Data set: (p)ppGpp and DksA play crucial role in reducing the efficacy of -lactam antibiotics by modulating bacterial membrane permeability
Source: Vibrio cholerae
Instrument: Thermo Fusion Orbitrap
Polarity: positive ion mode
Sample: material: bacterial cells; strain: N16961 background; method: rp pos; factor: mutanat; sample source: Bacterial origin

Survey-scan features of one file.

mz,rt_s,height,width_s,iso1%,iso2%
235.1905,771,3.6e3,12,-,-
167.0684,771,3.1e3,11,-,-
107.0285,772,7.7e3,46,-,-
231.0112,772,6.0e3,55,-,-
168.0165,772,4.8e3,14,-,-
126.0423,772,4.1e3,28,-,-
279.2724,772,4.0e3,43,-,-
104.0343,772,3.8e3,12,-,-
185.0057,774,1.0e4,52,-,-
242.2196,774,4.2e3,62,-,-
131.9505,774,4.1e3,30,-,-
148.9758,776,2.2e4,19,-,-
241.2048,776,6.5e3,27,-,-
205.1224,776,5.0e3,80,-,-
203.1278,776,3.8e3,46,-,-
478.1465,778,9.4e3,85,-,-
136.0757,778,2.8e3,14,-,-
183.1015,779,8.5e3,25,-,-
203.1067,779,4.3e3,48,-,-
195.1012,779,3.6e3,9,-,-
209.1536,781,8.7e3,91,-,-
115.0389,781,6.2e3,43,-,-
155.0703,781,6.0e3,16,-,-
280.0968,781,5.2e3,41,-,-
597.6783,781,4.3e3,69,-,-
194.1468,781,3.8e3,50,-,-
100.0394,781,3.0e3,16,-,-
137.0596,783,5.8e3,27,-,-
126.0551,783,5.1e3,62,-,-
104.0707,783,3.8e3,30,-,-
393.2977,783,3.8e3,55,-,-
151.0754,785,6.7e3,35,-,-
165.1639,785,4.9e3,50,-,-
159.1128,785,4.1e3,27,-,-
112.0839,785,3.9e3,19,-,-
199.0941,785,3.1e3,18,-,-
239.0762,787,3.6e3,22,-,-
171.1015,788,6.6e3,18,-,-
465.1278,788,4.1e3,25,-,-
393.2862,788,3.8e3,12,-,-
306.2429,790,4.9e3,14,-,-
179.1064,790,3.9e3,20,-,-
217.1588,790,3.8e3,25,-,-
141.0911,792,1.3e4,78,-,-
313.1987,792,3.9e3,30,-,-
373.0807,792,3.5e3,23,-,-
165.0910,794,2.1e4,39,-,-
464.1306,794,4.6e3,66,-,-
238.0825,794,2.8e3,16,-,-
142.1672,795,3.8e3,34,-,-
175.1114,797,4.2e3,39,-,-
218.2196,797,4.1e3,30,-,-
189.1638,797,3.8e3,25,-,-
104.0344,797,3.4e3,16,-,-
617.1963,797,3.4e3,27,-,-
181.0849,797,3.2e3,36,-,-
201.1849,799,4.3e3,22,-,-
206.0668,799,3.8e3,16,-,-
207.2108,799,3.7e3,20,-,-
115.0870,799,3.3e3,18,-,-
70.0653,799,3.3e3,14,-,-
177.1274,803,3.2e3,13,-,-
148.9757,804,2.5e4,9,-,-
374.1031,804,5.6e3,18,-,-
253.1800,804,5.1e3,22,-,-
216.9956,804,4.5e3,29,-,-
270.2509,804,3.7e3,12,-,-
100.0394,804,3.4e3,11,-,-
194.1621,806,3.5e3,13,-,-
203.1278,806,3.4e3,25,-,-
306.2429,808,4.8e3,20,-,-
143.9969,808,4.2e3,27,-,-
117.0547,808,2.9e3,11,-,-
129.0538,810,4.5e3,18,-,-
221.0845,810,4.0e3,34,-,-
165.0910,812,2.5e4,25,-,-
145.0860,812,3.8e3,43,-,-
197.1167,812,3.6e3,20,-,-
273.2061,812,3.3e3,16,-,-
88.9527,812,3.1e3,12,-,-
215.2006,812,2.9e3,23,-,-
183.1015,813,9.5e3,16,-,-
152.0165,813,4.4e3,20,-,-
239.2370,813,4.0e3,25,-,-
186.1570,813,3.2e3,9,-,-
181.0849,813,3.0e3,18,-,-
187.1693,815,3.3e3,23,-,-
95.0493,815,2.9e3,18,-,-
131.1068,815,2.9e3,23,-,-
175.9853,817,3.7e3,14,-,-
207.1591,819,3.9e3,12,-,-
153.0538,819,3.5e3,34,-,-
374.1029,820,6.6e3,16,-,-
289.2375,820,3.9e3,18,-,-
252.1887,820,3.6e3,19,-,-
159.9822,820,3.3e3,18,-,-
191.1794,820,3.2e3,11,-,-
131.9505,822,3.6e3,16,-,-
158.0813,822,3.3e3,30,-,-
183.1015,824,9.7e3,11,-,-
142.1308,824,3.9e3,12,-,-
187.0081,824,3.6e3,32,-,-
247.2057,824,3.5e3,12,-,-
431.0681,824,3.2e3,14,-,-
120.9809,826,1.4e4,27,-,-
279.2725,826,3.2e3,12,-,-
173.0800,828,5.0e3,84,-,-
103.0391,828,3.7e3,30,-,-
341.2665,828,2.9e3,11,-,-
148.9758,829,2.5e4,25,-,-
152.9692,829,4.2e3,11,-,-
141.0910,831,1.3e4,14,-,-
